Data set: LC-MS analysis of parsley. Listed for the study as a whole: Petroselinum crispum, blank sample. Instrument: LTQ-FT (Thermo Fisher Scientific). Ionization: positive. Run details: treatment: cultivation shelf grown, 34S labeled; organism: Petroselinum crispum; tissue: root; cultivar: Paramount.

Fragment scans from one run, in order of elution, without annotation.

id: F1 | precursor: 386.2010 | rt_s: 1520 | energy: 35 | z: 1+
           Peak             m/z  Intensität [%]
===============================================
              1        134.0837              12
              2        178.2194               5
              3        188.0038              45
              4        206.0598              25
              5        210.2553               4
              6        219.1901               5
              7        224.0103              51
              8        224.9044               4
              9        237.2775               5
             10        241.1471               3
             11        271.2045               3
             12        278.0902               5
             13        293.9875               5
             14        295.0441              16
             15        296.1787             100
             16        305.3293               3
             17        324.2206               4
             18        328.0273               4
             19        350.1258              72
             20        368.1552              57
             21        369.1284               8
             22        377.6894               4

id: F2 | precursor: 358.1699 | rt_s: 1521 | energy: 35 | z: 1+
           Peak             m/z  Intensität [%]
===============================================
              1        114.9560               4
              2        149.9755               3
              3        178.8050               3
              4        208.7773              10
              5        226.1552               3
              6        259.1051              15
              7        294.8763             100
              8        339.4032               5
              9        340.7855              46

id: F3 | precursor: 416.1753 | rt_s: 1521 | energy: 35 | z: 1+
           Peak             m/z  Intensität [%]
===============================================
              1        162.8696               4
              2        222.9744               2
              3        303.0678               3
              4        320.3148              11
              5        320.9839              43
              6        338.8775             100
              7        356.2155               2
              8        398.1053               4
              9        398.8498               8

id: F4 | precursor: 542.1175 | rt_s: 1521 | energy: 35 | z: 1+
           Peak             m/z  Intensität [%]
===============================================
              1        233.1281               9
              2        310.0418              12
              3        321.1558               4
              4        338.0494             100
              5        413.1396              72
              6        523.6358               2
              7        524.3565              14

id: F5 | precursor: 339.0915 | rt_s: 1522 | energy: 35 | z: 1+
           Peak             m/z  Intensität [%]
===============================================
              1        100.1275               3
              2        127.0075               2
              3        130.1280               2
              4        158.9647               6
              5        162.9901              22
              6        176.8697               6
              7        219.1277               3
              8        250.0808               3
              9        260.9571               7
             10        278.8520               3
             11        284.0200               2
             12        292.9306               4
             13        293.6895               2
             14        298.0564               7
             15        301.6758               2
             16        303.0339              12
             17        304.2567               3
             18        308.3534               2
             19        320.2100              14
             20        321.0792             100
             21        329.9765               4
             22        332.8302               4

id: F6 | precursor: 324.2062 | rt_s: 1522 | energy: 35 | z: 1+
           Peak             m/z  Intensität [%]
===============================================
              1        212.0595               3
              2        268.1687             100

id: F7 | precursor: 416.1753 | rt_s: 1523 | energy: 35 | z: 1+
           Peak             m/z  Intensität [%]
===============================================
              1        162.9484               6
              2        222.9289               3
              3        302.9326               4
              4        320.2064               9
              5        321.0266              47
              6        338.3289              17
              7        338.9803             100
              8        356.1626               2

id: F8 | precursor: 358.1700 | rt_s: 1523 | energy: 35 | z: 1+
           Peak             m/z  Intensität [%]
===============================================
              1        115.0095               8
              2        208.7869               9
              3        240.8378               2
              4        258.0334               5
              5        258.7231              36
              6        276.9143               2
              7        294.2141              16
              8        294.9602             100
              9        312.2145               3
             10        339.9079              15
             11        340.8112              63

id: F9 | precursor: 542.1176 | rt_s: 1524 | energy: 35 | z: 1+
           Peak             m/z  Intensität [%]
===============================================
              1        233.1504               7
              2        310.1264              13
              3        321.1215               5
              4        338.0471             100
              5        413.1729              82
              6        524.3311              11

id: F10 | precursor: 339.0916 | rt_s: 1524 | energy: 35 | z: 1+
           Peak             m/z  Intensität [%]
===============================================
              1        144.9549               4
              2        159.0724               7
              3        162.9910              24
              4        177.0518               3
              5        194.1153               2
              6        206.9864               4
              7        219.0943               2
              8        227.2155               4
              9        255.1688               2
             10        283.0667               3
             11        285.0798               4
             12        293.1012               5
             13        298.1110               9
             14        303.1497              14
             15        304.2760               8
             16        308.1349               2
             17        310.1827               6
             18        311.1331               5
             19        315.3212               3
             20        319.3510               3
             21        320.3337              35
             22        320.9760             100

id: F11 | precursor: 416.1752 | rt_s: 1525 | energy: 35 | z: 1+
           Peak             m/z  Intensität [%]
===============================================
              1        162.9591               5
              2        222.8706               3
              3        302.7907               3
              4        320.2094              11
              5        321.0266              53
              6        338.2605              12
              7        338.9493             100
              8        398.7318              11

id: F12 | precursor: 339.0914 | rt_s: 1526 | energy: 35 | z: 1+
           Peak             m/z  Intensität [%]
===============================================
              1        126.9264               5
              2        144.9362               5
              3        158.8807               4
              4        162.8949              22
              5        176.9407               8
              6        209.0957               4
              7        219.1359               5
              8        259.2156               4
              9        275.7269               2
             10        279.2579               2
             11        283.9733               2
             12        293.1965               4
             13        297.9206               8
             14        303.2498               7
             15        304.3799               2
             16        311.1888               4
             17        320.3091              27
             18        321.1061             100
             19        322.2843               2

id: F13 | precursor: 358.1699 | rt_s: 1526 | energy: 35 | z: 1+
           Peak             m/z  Intensität [%]
===============================================
              1        115.0033               7
              2        150.0101               3
              3        178.8999               5
              4        209.0038              14
              5        226.1360               6
              6        240.9261               3
              7        258.1710              10
              8        258.9181              34
              9        276.9715               5
             10        293.2548               4
             11        295.0517             100
             12        314.2310               2
             13        339.2236              14
             14        339.8817               3

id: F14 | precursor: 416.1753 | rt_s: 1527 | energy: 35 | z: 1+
           Peak             m/z  Intensität [%]
===============================================
              1        162.9414               5
              2        222.8924               3
              3        303.0109               3
              4        321.0894              48
              5        338.2773              16
              6        338.9539             100
              7        398.1330               9
              8        398.9954               7

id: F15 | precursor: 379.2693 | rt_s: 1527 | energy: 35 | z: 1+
           Peak             m/z  Intensität [%]
===============================================
              1        112.0336               5
              2        129.1434              21
              3        234.1712               4
              4        305.3313             100
              5        361.3408              21
              6        362.3687               2

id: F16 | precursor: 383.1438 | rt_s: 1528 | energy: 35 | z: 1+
           Peak             m/z  Intensität [%]
===============================================
              1        144.9930               4
              2        203.0487              10
              3        217.1438               7
              4        221.0912              10
              5        227.0396               5
              6        245.0766              10
              7        263.0913              63
              8        299.2483               3
              9        307.2824               2
             10        329.2218               4
             11        347.2026              14
             12        348.2834               5
             13        365.1606             100

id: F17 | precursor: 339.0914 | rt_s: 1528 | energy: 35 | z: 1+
           Peak             m/z  Intensität [%]
===============================================
              1        127.0775               3
              2        145.0375               3
              3        158.9859               4
              4        162.9118              22
              5        176.9941               6
              6        219.2649               4
              7        231.2431               2
              8        265.1509               2
              9        276.1920               2
             10        297.8986              14
             11        302.3093               2
             12        303.0023               6
             13        311.1258               6
             14        315.3181               3
             15        320.2020              17
             16        320.9962             100
             17        321.9789               4
             18        328.8055               3
             19        330.0039               3

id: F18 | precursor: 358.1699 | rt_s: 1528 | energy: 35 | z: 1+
           Peak             m/z  Intensität [%]
===============================================
              1        114.9827               8
              2        133.0287               3
              3        150.1624               4
              4        162.9792               3
              5        173.1510               3
              6        178.8152               5
              7        208.8042              18
              8        226.0408               4
              9        241.8064               3
             10        243.2499               4
             11        258.1685               9
             12        258.9593              28
             13        276.9713               3
             14        294.9774             100
             15        296.1882               3
             16        305.0059               3
             17        312.3664               4
             18        314.2258               3
             19        340.1703              29
             20        340.7833              67
             21        348.7503               3
             22        352.0858               3

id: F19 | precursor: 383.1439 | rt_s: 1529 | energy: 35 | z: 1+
           Peak             m/z  Intensität [%]
===============================================
              1        145.0912               3
              2        203.1638               9
              3        217.1794               7
              4        221.1153               9
              5        227.0605               5
              6        245.1003               9
              7        263.0831              66
              8        329.2516               3
              9        347.1958              16
             10        348.2072               5
             11        365.1861             100

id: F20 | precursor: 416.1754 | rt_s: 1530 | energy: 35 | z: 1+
           Peak             m/z  Intensität [%]
===============================================
              1        162.9852               5
              2        168.0244               2
              3        222.9677               3
              4        302.8763               3
              5        320.2408              11
              6        321.0245              51
              7        338.2998              16
              8        338.9473             100
              9        356.1542               2
             10        397.6936               2
             11        398.3150               3
             12        398.9985               7

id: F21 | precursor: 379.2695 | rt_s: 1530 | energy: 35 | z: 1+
           Peak             m/z  Intensität [%]
===============================================
              1        112.1046               5
              2        129.0440              21
              3        233.0954               2
              4        234.1789               4
              5        305.2279             100
              6        361.3098              23
              7        362.3242               3

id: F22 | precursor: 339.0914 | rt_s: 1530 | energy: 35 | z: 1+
           Peak             m/z  Intensität [%]
===============================================
              1        145.1120               4
              2        158.9517               7
              3        162.9798              29
              4        176.9846               7
              5        191.9677               3
              6        209.1110               4
              7        219.1737               8
              8        278.8019               4
              9        284.9341               3
             10        293.3531               3
             11        298.0998              10
             12        302.7412              13
             13        303.3719               9
             14        308.9998               4
             15        315.9460               2
             16        320.1602              11
             17        320.9543             100
             18        321.7717               4
             19        329.8094               4

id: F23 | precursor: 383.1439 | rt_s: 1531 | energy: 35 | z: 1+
           Peak             m/z  Intensität [%]
===============================================
              1        145.0226               4
              2        175.0199               2
              3        203.0580               8
              4        217.1663               7
              5        221.1183              11
              6        227.0848               4
              7        245.1508               9
              8        263.0686              65
              9        299.2375               3
             10        329.2502               4
             11        347.1814              13
             12        348.2730               5
             13        365.1720             100

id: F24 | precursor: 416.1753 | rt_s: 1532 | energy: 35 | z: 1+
           Peak             m/z  Intensität [%]
===============================================
              1        152.0905               2
              2        162.9317               4
              3        168.0471               2
              4        222.8830               4
              5        254.1038               2
              6        302.9184               3
              7        320.1866               9
              8        321.0046              58
              9        338.3294              20
             10        339.0721             100
             11        399.2890               3

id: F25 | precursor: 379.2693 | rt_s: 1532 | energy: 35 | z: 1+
           Peak             m/z  Intensität [%]
===============================================
              1        112.1139               5
              2        129.0532              23
              3        234.2349               4
              4        305.2422             100
              5        308.3536               3
              6        361.3456              22
              7        362.3457               3

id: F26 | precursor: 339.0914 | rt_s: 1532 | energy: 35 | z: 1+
           Peak             m/z  Intensität [%]
===============================================
              1        144.8467               8
              2        162.9928              12
              3        200.8428               2
              4        209.0654               3
              5        219.0801              13
              6        284.8505               4
              7        295.1237               3
              8        297.9560               6
              9        302.8799               8
             10        319.8762               8
             11        320.8885             100

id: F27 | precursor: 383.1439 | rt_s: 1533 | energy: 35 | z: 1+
           Peak             m/z  Intensität [%]
===============================================
              1        145.1016               4
              2        203.1199              10
              3        217.1599               6
              4        220.9968              10
              5        227.1166               4
              6        245.1122               8
              7        263.1231              67
              8        299.0953               3
              9        329.2708               4
             10        347.1938              14
             11        348.2828               6
             12        365.2028             100

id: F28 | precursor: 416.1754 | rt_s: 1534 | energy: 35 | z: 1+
           Peak             m/z  Intensität [%]
===============================================
              1        152.0506               3
              2        162.9236               4
              3        222.8721               2
              4        303.2070               2
              5        320.3421              12
              6        321.0455              49
              7        338.8815             100
              8        398.1938               2
              9        398.8887               7

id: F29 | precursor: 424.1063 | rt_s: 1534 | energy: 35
           Peak             m/z  Intensität [%]
===============================================
              1        172.9958              37
              2        262.0429             100
              3        304.0834               3
              4        388.1277               4
              5        406.1191              10

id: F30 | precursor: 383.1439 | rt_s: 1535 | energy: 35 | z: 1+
           Peak             m/z  Intensität [%]
===============================================
              1        145.1337               3
              2        203.0920               9
              3        217.1566               6
              4        221.0522              12
              5        227.1797               5
              6        245.1366              10
              7        263.1159              65
              8        299.2067               2
              9        329.2726               4
             10        347.2108              13
             11        348.2155               6
             12        365.2130             100
